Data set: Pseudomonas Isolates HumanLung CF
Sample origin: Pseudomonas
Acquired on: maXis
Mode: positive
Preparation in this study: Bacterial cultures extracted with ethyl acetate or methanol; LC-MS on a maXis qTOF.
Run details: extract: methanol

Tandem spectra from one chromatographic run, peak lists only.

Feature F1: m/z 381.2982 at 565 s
136.9293 → 69; 154.9307 → 52; 158.9663 → 69; 179.9758 → 59; 186.0804 → 63; 192.9553 → 55; 210.9684 → 59; 230.9750 → 56; 234.2615 → 60; 238.0406 → 70; 323.7686 → 55; 358.1948 → 76; 378.3217 → 40; 379.2046 → 197; 379.2772 → 55; 379.3101 → 53; 379.3354 → 55; 381.2949 → 999

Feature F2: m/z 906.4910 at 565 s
274.9623 → 91; 312.0759 → 112; 389.2873 → 86; 419.2543 → 78; 471.2767 → 82; 490.9143 → 80; 499.1439 → 74; 625.1465 → 76; 654.5930 → 87; 702.8550 → 74; 740.5170 → 104; 762.4855 → 145; 832.4884 → 76; 902.4626 → 130; 903.4807 → 140; 904.4767 → 647; 904.5775 → 212; 906.4815 → 999

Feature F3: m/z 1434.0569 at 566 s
282.2766 → 41; 551.5038 → 83; 575.4975 → 226; 576.5042 → 89; 577.5153 → 999; 578.5215 → 491; 579.5236 → 143; 579.5789 → 44; 603.5339 → 40; 714.5100 → 53; 716.5122 → 47; 718.5355 → 250; 719.5392 → 79; 719.5959 → 39; 737.4792 → 41; 738.5145 → 76; 740.5140 → 57; 762.4883 → 52

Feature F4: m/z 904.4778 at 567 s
158.9664 → 84; 162.0746 → 72; 226.9589 → 81; 227.9611 → 91; 242.9189 → 69; 336.9279 → 71; 455.2784 → 91; 537.4733 → 72; 547.4784 → 69; 550.4900 → 71; 569.0747 → 79; 575.5291 → 81; 634.8658 → 81; 646.4837 → 82; 648.5140 → 86; 756.8353 → 74; 902.4594 → 247; 904.4709 → 999

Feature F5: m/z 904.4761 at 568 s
226.9531 → 64; 302.2049 → 61; 304.9158 → 73; 488.2164 → 58; 530.3340 → 58; 708.2308 → 59; 721.4951 → 75; 724.0178 → 73; 737.5126 → 59; 760.4914 → 85; 762.5054 → 122; 764.5107 → 83; 839.5370 → 97; 901.5287 → 68; 901.7349 → 71; 902.4683 → 143; 902.7151 → 64; 904.4741 → 999

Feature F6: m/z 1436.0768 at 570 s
113.0928 → 47; 240.2500 → 46; 282.2805 → 80; 550.5693 → 53; 575.5013 → 114; 576.5028 → 121; 577.5175 → 999; 578.5212 → 453; 579.5231 → 109; 714.5035 → 81; 716.5127 → 58; 718.5361 → 229; 719.5469 → 117; 741.5264 → 91; 763.5155 → 70; 763.5939 → 47; 1433.0375 → 78; 1436.0675 → 76

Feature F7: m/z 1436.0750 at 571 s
363.1864 → 47; 551.4937 → 63; 575.4946 → 198; 576.5073 → 68; 577.5159 → 999; 578.5211 → 422; 579.5213 → 117; 580.5307 → 55; 603.5215 → 62; 697.4741 → 52; 716.5170 → 51; 718.5295 → 124; 719.5349 → 98; 719.7397 → 48; 736.4904 → 68; 740.5131 → 72; 1434.0391 → 145; 1436.0665 → 221

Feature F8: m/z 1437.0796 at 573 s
286.1834 → 57; 308.2880 → 65; 575.5010 → 199; 576.5061 → 137; 577.5186 → 999; 578.5249 → 380; 579.5189 → 58; 716.5286 → 60; 718.5359 → 94; 719.5414 → 140; 738.4932 → 60; 740.2920 → 46; 740.5255 → 72; 741.5341 → 49; 780.5666 → 49; 1031.3910 → 48; 1434.0708 → 60; 1437.0924 → 56

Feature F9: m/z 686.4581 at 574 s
95.0855 → 98; 109.0976 → 67; 120.9652 → 73; 149.1290 → 69; 151.1501 → 77; 164.0095 → 122; 239.2368 → 63; 285.2484 → 73; 415.2228 → 78; 523.4781 → 160; 549.4860 → 999; 550.4870 → 331; 551.5080 → 67; 665.3682 → 74; 683.4354 → 216; 683.9665 → 112; 684.4397 → 184; 686.4521 → 225

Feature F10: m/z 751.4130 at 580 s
164.0130 → 122; 206.0184 → 99; 226.9572 → 110; 271.0863 → 110; 311.2563 → 127; 317.2147 → 112; 413.2143 → 105; 441.2837 → 99; 577.5095 → 101; 678.4033 → 103; 693.3616 → 114; 694.3478 → 200; 707.1556 → 101; 709.3784 → 999; 710.3762 → 543; 711.3802 → 733; 712.3783 → 144; 713.3764 → 133

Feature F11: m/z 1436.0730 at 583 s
313.2862 → 105; 462.2881 → 68; 574.4887 → 71; 575.5057 → 204; 576.5140 → 113; 577.5158 → 999; 578.5192 → 344; 579.5693 → 79; 718.5380 → 193; 737.4792 → 90; 740.5184 → 164; 741.4962 → 92; 741.5446 → 72; 766.5104 → 69; 771.5093 → 79; 843.3912 → 79; 930.6650 → 82; 1434.0267 → 72

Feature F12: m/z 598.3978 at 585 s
139.8907 → 129; 144.0847 → 139; 177.1074 → 107; 221.1399 → 124; 254.1354 → 110; 287.6904 → 102; 293.1801 → 107; 315.7357 → 114; 351.2965 → 122; 473.3056 → 112; 587.4094 → 105; 587.9088 → 117; 589.0259 → 119; 592.1738 → 132; 595.3809 → 404; 595.9141 → 331; 596.3844 → 738; 598.3969 → 999

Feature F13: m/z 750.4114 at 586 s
350.2679 → 83; 465.2757 → 88; 514.5493 → 85; 548.9887 → 81; 559.3399 → 81; 575.4994 → 377; 576.5145 → 148; 577.5197 → 105; 605.5529 → 95; 611.5125 → 80; 613.1915 → 128; 653.3680 → 81; 683.4260 → 83; 709.3790 → 999; 710.3815 → 413; 711.3774 → 417; 712.3885 → 241; 747.5153 → 168

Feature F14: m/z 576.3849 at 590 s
177.1125 → 77; 223.9178 → 81; 254.1415 → 90; 314.2100 → 77; 323.2250 → 88; 325.2277 → 97; 372.1985 → 84; 419.2793 → 75; 500.3811 → 72; 506.3853 → 84; 540.2911 → 91; 565.3884 → 88; 573.3365 → 109; 573.3994 → 115; 573.8333 → 116; 573.9014 → 79; 574.3942 → 106; 576.3843 → 999

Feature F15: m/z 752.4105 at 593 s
95.0857 → 97; 120.9699 → 81; 146.9794 → 75; 226.9555 → 83; 232.0896 → 70; 297.2105 → 68; 313.2691 → 91; 362.9370 → 68; 469.2970 → 68; 577.5234 → 75; 695.4592 → 78; 696.3621 → 143; 709.1210 → 75; 709.3790 → 999; 710.3825 → 846; 711.3767 → 475; 712.3802 → 203; 713.3792 → 102

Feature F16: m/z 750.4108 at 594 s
146.9842 → 60; 352.9130 → 65; 440.3903 → 62; 503.3277 → 70; 571.4666 → 61; 574.3611 → 67; 575.4957 → 209; 576.5095 → 88; 655.3428 → 67; 693.3483 → 140; 694.3557 → 112; 695.3494 → 61; 709.1052 → 62; 709.3802 → 999; 710.3781 → 569; 711.3794 → 458; 712.3779 → 242; 750.4002 → 112

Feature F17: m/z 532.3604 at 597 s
137.1321 → 94; 276.1153 → 84; 343.1913 → 88; 363.1642 → 94; 372.0028 → 98; 395.2382 → 131; 398.8778 → 86; 439.2425 → 112; 493.8244 → 84; 521.3699 → 186; 521.8773 → 200; 522.3683 → 84; 526.6563 → 100; 528.0362 → 116; 529.7429 → 125; 529.8666 → 86; 530.3870 → 176; 532.3575 → 999

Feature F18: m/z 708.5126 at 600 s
164.0111 → 114; 349.1589 → 119; 395.4044 → 112; 439.1952 → 381; 495.2609 → 999; 496.2592 → 164; 497.2686 → 230; 549.4858 → 157; 551.3249 → 579; 552.3331 → 210; 563.5020 → 128; 607.3853 → 148; 608.3848 → 183; 663.4501 → 980; 664.4517 → 276; 665.4665 → 131; 706.5266 → 102; 708.5139 → 661

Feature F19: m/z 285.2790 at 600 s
69.9525 → 237; 103.0734 → 246; 111.1126 → 255; 117.0908 → 224; 146.0583 → 465; 147.0638 → 251; 167.0769 → 255; 167.1525 → 205; 175.0629 → 999; 186.0514 → 265; 200.0769 → 210; 202.0901 → 251; 214.0897 → 210; 244.1300 → 205; 268.2668 → 224; 272.3131 → 224; 281.1336 → 237; 285.2796 → 762

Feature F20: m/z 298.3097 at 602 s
133.0964 → 54; 160.1342 → 80; 162.1355 → 54; 163.0362 → 62; 175.1032 → 77; 230.8212 → 83; 239.2305 → 63; 241.8968 → 68; 242.8726 → 63; 252.8649 → 56; 254.8430 → 59; 268.7852 → 77; 283.1722 → 69; 293.1800 → 62; 293.2345 → 72; 294.2507 → 65; 295.2379 → 75; 298.3089 → 999

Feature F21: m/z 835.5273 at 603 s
46.9741 → 68; 119.0148 → 72; 158.9590 → 81; 173.0782 → 999; 226.9430 → 109; 339.1965 → 64; 354.3085 → 59; 430.9164 → 65; 483.7994 → 72; 591.5926 → 59; 645.9078 → 63; 704.4236 → 60; 764.5329 → 85; 772.4966 → 94; 812.8697 → 67; 831.4739 → 59; 832.4690 → 139; 832.5753 → 101

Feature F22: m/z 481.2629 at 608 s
155.1440 → 86; 187.0917 → 60; 254.8398 → 59; 272.8058 → 94; 311.1595 → 74; 311.8791 → 67; 339.2880 → 79; 410.4326 → 67; 423.1996 → 65; 425.6755 → 74; 441.3091 → 128; 447.2939 → 86; 447.3864 → 62; 474.2971 → 84; 479.2567 → 60; 479.3064 → 112; 479.3414 → 64; 481.2621 → 999

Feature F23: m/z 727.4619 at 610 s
184.0746 → 114; 265.9611 → 50; 280.2734 → 43; 358.8658 → 52; 383.2578 → 50; 437.0850 → 43; 447.2769 → 40; 534.4288 → 41; 589.5198 → 99; 590.5255 → 52; 591.5317 → 92; 592.6187 → 44; 657.6515 → 39; 685.4332 → 999; 686.4354 → 557; 687.4445 → 147; 688.4553 → 44; 727.4556 → 335

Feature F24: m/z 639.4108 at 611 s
82.9722 → 87; 123.0974 → 89; 226.2131 → 77; 283.2609 → 96; 334.2090 → 120; 355.2301 → 93; 391.1821 → 81; 471.0092 → 75; 471.2381 → 83; 502.6533 → 79; 527.9536 → 85; 573.8597 → 108; 588.3831 → 102; 635.4922 → 81; 635.7330 → 108; 637.0682 → 77; 637.3843 → 123; 639.4055 → 999

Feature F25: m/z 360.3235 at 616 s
158.9619 → 63; 195.1095 → 67; 197.8819 → 50; 210.2155 → 62; 221.1195 → 54; 226.9474 → 88; 267.2581 → 60; 285.2863 → 63; 301.2171 → 49; 305.1583 → 128; 316.1393 → 60; 321.8714 → 50; 322.2463 → 49; 325.3361 → 58; 343.2142 → 58; 358.2413 → 125; 358.3467 → 50; 360.3246 → 999

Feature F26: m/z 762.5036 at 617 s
124.9986 → 111; 167.9791 → 135; 184.0730 → 999; 185.0778 → 90; 185.9901 → 122; 415.2243 → 124; 420.8855 → 67; 437.2038 → 65; 441.2346 → 135; 478.2299 → 90; 480.2531 → 150; 481.2502 → 92; 506.2585 → 65; 758.5662 → 76; 759.5820 → 110; 760.4880 → 194; 760.5830 → 205; 762.5012 → 604

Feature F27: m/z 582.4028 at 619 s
211.1307 → 83; 214.1627 → 98; 217.0990 → 81; 239.2275 → 76; 311.2845 → 135; 361.3127 → 83; 379.9195 → 96; 381.0799 → 102; 425.4172 → 76; 469.4221 → 80; 517.4599 → 81; 536.5657 → 100; 579.3401 → 222; 580.2915 → 83; 580.3401 → 207; 580.4314 → 122; 580.5001 → 78; 582.4031 → 999

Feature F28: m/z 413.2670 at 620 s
189.0155 → 34; 190.8307 → 29; 198.1812 → 30; 219.9049 → 37; 245.0607 → 39; 266.2438 → 29; 279.0926 → 36; 298.0138 → 31; 301.1429 → 131; 302.1411 → 29; 305.1315 → 29; 319.1602 → 37; 328.9055 → 32; 366.1244 → 33; 380.3386 → 32; 411.1912 → 52; 411.3178 → 39; 413.2656 → 999

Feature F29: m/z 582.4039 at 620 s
119.8564 → 62; 134.9970 → 67; 228.2200 → 58; 270.1997 → 74; 310.1078 → 56; 315.0644 → 50; 329.9528 → 71; 447.0965 → 56; 511.2699 → 58; 517.2202 → 52; 537.1606 → 51; 566.3640 → 53; 571.4147 → 131; 571.9081 → 71; 579.3579 → 112; 580.2894 → 51; 580.3677 → 69; 582.4016 → 999

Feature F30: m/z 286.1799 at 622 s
97.9118 → 168; 110.0893 → 208; 136.1575 → 180; 147.0636 → 180; 154.0652 → 223; 174.8188 → 172; 175.0667 → 325; 179.8930 → 168; 186.0527 → 494; 187.0620 → 168; 188.0756 → 184; 189.0740 → 184; 202.0849 → 223; 217.1045 → 172; 246.0798 → 168; 284.1539 → 196; 284.3292 → 325; 286.1773 → 999

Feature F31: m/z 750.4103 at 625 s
398.2746 → 30; 575.5006 → 82; 576.5033 → 46; 577.5220 → 40; 589.5141 → 33; 607.5584 → 33; 610.4112 → 33; 653.3113 → 52; 683.4302 → 44; 685.4381 → 43; 693.3445 → 58; 693.4620 → 33; 708.2687 → 37; 709.3798 → 999; 710.3822 → 566; 711.3791 → 625; 712.3820 → 241; 713.3907 → 48

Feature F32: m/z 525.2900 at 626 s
129.0511 → 93; 166.0967 → 95; 201.1727 → 102; 239.1581 → 119; 320.8617 → 95; 337.1332 → 102; 378.2384 → 97; 381.0375 → 93; 387.0970 → 87; 452.1595 → 87; 455.3934 → 99; 470.2030 → 108; 480.5106 → 154; 481.5094 → 95; 521.5099 → 104; 522.3827 → 125; 522.6055 → 156; 525.2871 → 999

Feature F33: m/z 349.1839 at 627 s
144.1326 → 74; 160.1279 → 56; 164.1281 → 65; 282.7277 → 59; 296.9125 → 74; 347.1258 → 72; 347.1709 → 50; 349.1842 → 999

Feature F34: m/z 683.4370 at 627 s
101.0595 → 130; 121.0663 → 99; 158.9617 → 114; 226.0521 → 121; 270.9724 → 101; 313.1979 → 112; 330.3833 → 97; 448.2967 → 112; 467.8505 → 119; 495.2457 → 150; 495.2754 → 128; 505.8625 → 103; 613.3345 → 147; 643.3942 → 101; 663.4600 → 108; 679.4893 → 103; 681.3131 → 108; 683.4334 → 999

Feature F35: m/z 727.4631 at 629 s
106.9473 → 84; 146.9843 → 83; 167.9816 → 91; 184.0771 → 76; 247.8312 → 94; 295.1697 → 84; 295.1937 → 96; 375.1952 → 78; 563.5039 → 150; 589.5120 → 155; 590.5192 → 117; 591.5439 → 239; 684.5051 → 145; 685.4362 → 413; 686.4395 → 220; 724.4968 → 109; 725.4639 → 79; 727.4600 → 999

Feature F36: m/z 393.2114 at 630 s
174.1357 → 67; 194.9536 → 63; 199.0897 → 58; 226.9532 → 58; 255.2276 → 122; 255.9815 → 69; 275.1575 → 63; 284.9363 → 64; 288.1934 → 55; 349.8435 → 56; 363.3162 → 58; 364.0143 → 78; 376.7112 → 64; 388.8877 → 64; 390.3841 → 67; 391.1668 → 67; 391.2022 → 70; 393.2094 → 999

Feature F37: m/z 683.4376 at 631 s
150.9766 → 67; 158.9690 → 88; 226.9530 → 65; 227.9583 → 65; 310.1460 → 76; 381.1340 → 82; 409.2685 → 75; 435.2111 → 85; 462.4256 → 70; 473.0196 → 72; 496.2548 → 67; 508.2181 → 69; 641.5560 → 66; 663.4541 → 95; 664.4682 → 66; 681.4118 → 176; 681.4924 → 82; 683.4311 → 999

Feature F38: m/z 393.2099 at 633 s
198.0941 → 33; 216.9159 → 50; 226.9515 → 31; 238.9842 → 34; 253.2572 → 31; 278.9060 → 33; 282.8742 → 35; 287.8723 → 37; 303.9158 → 31; 322.0526 → 42; 358.1612 → 32; 373.3239 → 33; 374.0201 → 31; 374.9172 → 34; 379.1554 → 40; 379.3995 → 34; 391.2053 → 31; 393.2094 → 999

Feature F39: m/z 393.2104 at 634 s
117.1360 → 40; 119.8520 → 30; 129.9634 → 30; 134.9622 → 32; 135.0038 → 35; 136.1112 → 32; 149.0247 → 36; 238.8121 → 38; 256.2297 → 35; 257.0521 → 30; 309.2147 → 38; 332.2914 → 30; 339.9187 → 32; 356.3525 → 43; 358.7302 → 41; 362.1905 → 46; 365.1121 → 32; 393.2083 → 999

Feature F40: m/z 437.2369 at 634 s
184.8884 → 61; 205.0744 → 75; 216.1003 → 64; 298.3399 → 81; 308.1555 → 72; 393.3063 → 64; 406.8008 → 53; 421.1923 → 61; 422.3732 → 67; 435.2534 → 72; 437.2346 → 999

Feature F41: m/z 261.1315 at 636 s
67.0901 → 20; 74.9823 → 16; 79.8965 → 17; 87.1224 → 17; 89.9531 → 16; 105.9290 → 17; 128.9468 → 17; 130.0881 → 18; 133.1192 → 17; 146.0552 → 30; 151.1281 → 16; 164.2016 → 19; 175.0615 → 66; 187.0589 → 17; 199.2494 → 19; 243.0894 → 17; 254.2809 → 18; 261.1313 → 999

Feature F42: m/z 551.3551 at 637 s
154.0430 → 95; 172.0727 → 74; 226.9627 → 97; 239.1688 → 85; 271.1519 → 74; 286.1834 → 85; 288.2234 → 81; 390.2775 → 87; 425.1377 → 79; 465.2450 → 79; 469.9476 → 121; 481.2610 → 269; 482.2567 → 87; 491.7086 → 79; 531.7045 → 78; 548.3434 → 89; 549.3392 → 150; 551.3522 → 999

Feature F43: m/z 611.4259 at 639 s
200.9471 → 98; 216.0974 → 98; 270.9771 → 147; 272.1983 → 104; 283.2728 → 96; 301.6759 → 90; 351.3037 → 92; 406.9534 → 142; 472.9010 → 118; 574.3370 → 104; 576.9100 → 112; 579.3977 → 83; 607.2635 → 155; 608.2495 → 85; 608.8237 → 81; 609.3628 → 224; 609.3958 → 260; 611.4227 → 999

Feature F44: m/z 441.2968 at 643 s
226.9474 → 150; 251.1501 → 103; 262.2302 → 140; 305.1629 → 76; 315.1457 → 90; 330.1337 → 72; 344.1545 → 78; 350.1899 → 82; 353.2423 → 105; 369.0352 → 82; 371.1557 → 86; 399.2453 → 115; 428.7481 → 109; 437.2397 → 95; 438.2013 → 105; 438.2406 → 368; 439.2267 → 175; 441.2970 → 999

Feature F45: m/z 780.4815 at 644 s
125.1278 → 97; 134.9991 → 93; 146.9816 → 155; 219.2324 → 93; 226.9509 → 188; 244.1066 → 184; 376.1975 → 105; 379.2639 → 101; 434.1873 → 155; 436.1862 → 103; 490.2561 → 143; 579.5220 → 97; 598.4842 → 134; 599.4982 → 137; 676.8888 → 95; 749.5131 → 108; 778.4745 → 108; 780.4778 → 999

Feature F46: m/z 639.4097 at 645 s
245.1943 → 82; 262.0976 → 82; 296.1992 → 74; 298.0787 → 75; 438.9672 → 86; 474.1886 → 86; 504.9131 → 77; 522.3091 → 93; 542.6476 → 70; 569.3132 → 147; 570.3136 → 177; 574.0983 → 91; 636.4156 → 75; 637.3769 → 135; 637.4636 → 102; 637.5498 → 72; 637.7164 → 79; 639.4066 → 999

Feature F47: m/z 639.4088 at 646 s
125.0991 → 63; 127.0405 → 60; 206.9509 → 73; 216.9203 → 66; 226.9490 → 56; 362.9296 → 76; 364.9604 → 55; 438.2969 → 62; 470.1986 → 60; 569.3121 → 255; 584.3514 → 71; 590.2872 → 62; 599.7513 → 71; 636.3909 → 59; 637.0944 → 69; 637.4199 → 76; 637.4906 → 56; 639.4059 → 999

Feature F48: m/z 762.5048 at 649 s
158.9622 → 111; 167.9807 → 227; 184.0728 → 372; 185.0753 → 102; 185.9888 → 181; 301.2098 → 103; 327.2301 → 185; 413.1984 → 161; 415.2212 → 239; 441.2351 → 178; 480.2393 → 140; 481.2542 → 108; 506.2621 → 117; 507.2624 → 109; 759.5746 → 193; 760.4843 → 475; 760.5900 → 175; 762.4996 → 999

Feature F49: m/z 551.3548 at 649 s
184.9778 → 84; 221.1222 → 97; 243.1178 → 90; 284.2585 → 88; 317.9387 → 92; 416.1404 → 92; 441.4643 → 88; 447.3364 → 82; 467.1473 → 82; 474.9348 → 82; 481.2578 → 155; 482.2823 → 155; 489.7039 → 109; 548.8490 → 110; 549.2639 → 120; 549.3659 → 84; 549.4084 → 103; 551.3547 → 999

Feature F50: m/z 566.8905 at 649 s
111.0352 → 106; 158.9632 → 251; 226.9503 → 999; 231.0753 → 98; 261.1197 → 214; 281.6880 → 128; 294.9386 → 268; 309.7226 → 106; 354.9232 → 133; 357.1120 → 103; 362.9251 → 350; 430.9138 → 295; 431.9272 → 96; 532.3479 → 106; 535.7781 → 116; 563.3187 → 116; 565.3199 → 157; 565.3719 → 234

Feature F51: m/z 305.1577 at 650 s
175.0559 → 46; 233.1851 → 35; 245.2225 → 44; 259.1908 → 32; 292.1453 → 36; 296.3090 → 37; 302.2500 → 38; 303.0963 → 127; 303.1459 → 28; 303.1729 → 58; 303.2167 → 47; 305.1555 → 999

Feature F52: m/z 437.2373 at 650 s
115.0693 → 90; 231.0994 → 84; 232.1290 → 97; 253.1720 → 78; 263.8273 → 78; 304.9750 → 82; 315.1101 → 94; 315.1561 → 78; 324.1165 → 107; 354.0685 → 82; 367.0881 → 107; 391.2849 → 96; 435.1574 → 88; 435.2281 → 189; 435.2621 → 163; 435.2987 → 82; 435.3512 → 86; 437.2336 → 999

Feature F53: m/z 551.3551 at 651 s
120.8736 → 96; 136.1151 → 84; 191.1771 → 86; 215.0808 → 82; 287.1493 → 176; 305.2565 → 92; 311.3001 → 101; 315.1525 → 92; 342.1934 → 105; 481.2590 → 271; 482.2574 → 90; 501.1294 → 100; 505.4279 → 84; 537.4002 → 82; 548.2476 → 117; 548.4438 → 94; 549.4036 → 88; 551.3530 → 999

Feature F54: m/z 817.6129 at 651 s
115.9118 → 88; 158.9686 → 133; 179.1494 → 111; 226.9520 → 216; 247.2426 → 93; 265.9604 → 99; 403.3251 → 97; 445.3059 → 93; 480.2480 → 90; 497.8743 → 90; 542.9123 → 88; 546.0043 → 104; 577.5147 → 129; 760.4788 → 99; 762.4925 → 102; 814.5840 → 111; 815.5132 → 999; 817.6010 → 302

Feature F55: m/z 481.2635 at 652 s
126.0529 → 67; 172.1898 → 72; 211.1675 → 73; 216.9282 → 69; 229.1880 → 65; 257.3034 → 59; 296.2943 → 80; 298.1673 → 79; 370.3343 → 77; 439.3497 → 65; 441.2954 → 982; 442.2991 → 327; 443.3009 → 85; 449.2388 → 80; 478.2776 → 75; 479.2400 → 125; 479.5359 → 62; 481.2571 → 999

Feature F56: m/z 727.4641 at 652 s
87.0777 → 59; 107.9638 → 58; 226.9464 → 82; 227.9516 → 59; 270.9744 → 106; 311.2219 → 58; 317.9161 → 75; 441.2946 → 67; 447.3599 → 66; 589.5121 → 105; 590.5291 → 77; 685.4474 → 211; 687.4376 → 115; 711.3191 → 63; 723.6569 → 59; 725.4413 → 66; 725.5032 → 71; 727.4561 → 999

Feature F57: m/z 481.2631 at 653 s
142.0590 → 59; 199.1622 → 72; 215.0832 → 67; 264.9557 → 70; 265.7044 → 56; 273.0946 → 67; 337.6730 → 67; 345.1470 → 60; 348.3333 → 56; 363.9793 → 56; 408.7366 → 56; 441.2943 → 999; 442.3057 → 288; 443.2903 → 77; 478.2432 → 66; 479.2440 → 113; 479.2825 → 113; 481.2606 → 989

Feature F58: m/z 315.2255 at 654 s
73.0615 → 62; 132.0423 → 67; 175.0719 → 59; 188.0697 → 51; 213.0774 → 48; 228.0991 → 48; 245.0568 → 74; 251.0042 → 74; 269.8949 → 66; 270.1434 → 59; 280.7029 → 59; 297.1514 → 56; 313.1628 → 55; 313.2058 → 101; 315.2235 → 999

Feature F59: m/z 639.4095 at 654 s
194.0572 → 78; 254.2526 → 87; 310.3109 → 121; 311.2860 → 114; 321.2785 → 92; 347.1764 → 96; 351.2553 → 84; 381.0176 → 92; 437.2079 → 89; 485.2929 → 78; 495.4397 → 442; 496.4459 → 200; 569.3107 → 150; 570.3185 → 109; 636.4581 → 97; 637.4475 → 114; 637.5410 → 114; 639.4045 → 999

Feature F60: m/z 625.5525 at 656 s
94.9673 → 45; 115.0843 → 108; 158.9665 → 56; 271.1717 → 50; 289.2345 → 48; 311.2929 → 47; 333.2857 → 66; 351.3011 → 77; 362.9292 → 99; 371.2280 → 50; 379.2253 → 52; 420.8813 → 56; 520.9550 → 52; 607.5396 → 59; 608.5400 → 62; 623.3834 → 210; 623.5275 → 106; 625.5491 → 999

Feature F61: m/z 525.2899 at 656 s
133.0780 → 99; 243.1269 → 88; 255.2338 → 121; 259.0818 → 92; 265.9666 → 140; 288.2067 → 101; 302.1322 → 86; 352.7484 → 99; 371.2357 → 90; 429.9844 → 88; 441.6686 → 115; 451.2708 → 95; 455.2697 → 107; 509.3716 → 130; 522.2546 → 88; 522.5958 → 150; 523.6137 → 127; 525.2849 → 999

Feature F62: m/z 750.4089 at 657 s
693.3506 → 41; 709.3794 → 999; 710.3833 → 464; 711.3788 → 477; 712.3798 → 220; 713.3860 → 61

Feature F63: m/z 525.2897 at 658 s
106.9575 → 59; 108.0778 → 56; 158.9665 → 60; 161.1464 → 65; 252.9724 → 60; 260.1622 → 69; 285.1815 → 55; 288.1951 → 54; 388.8405 → 56; 395.1354 → 64; 417.1675 → 58; 505.3158 → 63; 522.4048 → 55; 522.6052 → 180; 523.2579 → 58; 523.3187 → 58; 523.6097 → 92; 525.2863 → 999

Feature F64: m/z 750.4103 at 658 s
693.3483 → 36; 709.3799 → 999; 710.3839 → 485; 711.3799 → 548; 712.3787 → 188; 713.3854 → 38; 750.4030 → 30

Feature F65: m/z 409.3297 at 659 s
53.0790 → 90; 111.9384 → 54; 135.0016 → 110; 152.0051 → 55; 270.9652 → 52; 283.1219 → 54; 345.1623 → 52; 391.3632 → 58; 397.3611 → 48; 407.1905 → 130; 407.3385 → 47; 409.3278 → 999

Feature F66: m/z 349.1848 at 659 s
142.1257 → 56; 218.1701 → 57; 226.9473 → 43; 271.1257 → 49; 271.2011 → 51; 295.7678 → 47; 311.1208 → 48; 315.0462 → 52; 317.1747 → 46; 343.7627 → 60; 347.0242 → 53; 347.1295 → 58; 347.1605 → 38; 347.2911 → 46; 349.1840 → 999

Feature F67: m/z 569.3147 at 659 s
90.9770 → 89; 111.9131 → 86; 158.9615 → 183; 226.9471 → 371; 227.9492 → 116; 259.0784 → 84; 286.1834 → 97; 292.2368 → 130; 294.9420 → 188; 362.9213 → 257; 363.9342 → 95; 419.2506 → 91; 430.9122 → 224; 517.1561 → 102; 536.3024 → 95; 549.5056 → 99; 566.3409 → 106; 569.3124 → 999

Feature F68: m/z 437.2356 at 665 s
68.9428 → 48; 196.1193 → 57; 215.9893 → 72; 272.1820 → 53; 310.6896 → 57; 316.0928 → 51; 321.1569 → 49; 344.6860 → 56; 392.0764 → 48; 399.2835 → 46; 435.2089 → 73; 435.3455 → 70; 437.2350 → 999

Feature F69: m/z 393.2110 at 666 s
158.9616 → 38; 226.9533 → 37; 228.2079 → 43; 256.9662 → 42; 311.1950 → 44; 324.1274 → 46; 333.3262 → 50; 380.4045 → 44; 387.0342 → 67; 391.2496 → 39; 393.2095 → 999

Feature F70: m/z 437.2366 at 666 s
111.1148 → 41; 133.0828 → 40; 151.9906 → 42; 154.9757 → 54; 249.9375 → 58; 274.1486 → 50; 285.0944 → 42; 298.3402 → 56; 300.9769 → 40; 309.1276 → 44; 321.8639 → 39; 368.6873 → 66; 371.2246 → 85; 397.9846 → 67; 418.6648 → 55; 435.2141 → 45; 435.3452 → 252; 437.2349 → 999

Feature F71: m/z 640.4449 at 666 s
167.1445 → 96; 258.2245 → 96; 283.2697 → 146; 320.8616 → 98; 564.4180 → 100; 569.3171 → 206; 606.4161 → 98; 610.8978 → 93; 623.4180 → 89; 629.1642 → 98; 637.3836 → 130; 637.4373 → 153; 637.5486 → 118; 637.9082 → 112; 638.4538 → 172; 638.5627 → 122; 638.6170 → 120; 640.4391 → 999

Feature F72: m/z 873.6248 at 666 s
124.9456 → 98; 158.9605 → 154; 204.2008 → 104; 226.9490 → 139; 242.9255 → 98; 364.3069 → 100; 441.2963 → 939; 442.3047 → 405; 455.3117 → 999; 456.3172 → 307; 457.3197 → 120; 598.9378 → 98; 634.8865 → 152; 669.5350 → 112; 737.4852 → 110; 737.5565 → 143; 763.5189 → 122; 870.5043 → 123

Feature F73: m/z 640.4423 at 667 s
242.2503 → 91; 261.1297 → 74; 272.1923 → 78; 272.7014 → 80; 330.2389 → 64; 391.8092 → 67; 441.2999 → 72; 457.9919 → 68; 459.8119 → 84; 488.8727 → 72; 501.9591 → 65; 508.1072 → 68; 560.2729 → 74; 567.0137 → 71; 637.3576 → 114; 637.9995 → 67; 638.4746 → 169; 640.4385 → 999

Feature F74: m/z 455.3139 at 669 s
115.0739 → 51; 175.0195 → 46; 184.8862 → 70; 188.1579 → 49; 210.0196 → 44; 220.0706 → 46; 253.1631 → 48; 287.1378 → 51; 329.1851 → 53; 344.6610 → 53; 374.1100 → 45; 385.1467 → 44; 387.3522 → 58; 407.7256 → 45; 424.7824 → 58; 453.2258 → 50; 453.2875 → 52; 455.3133 → 999
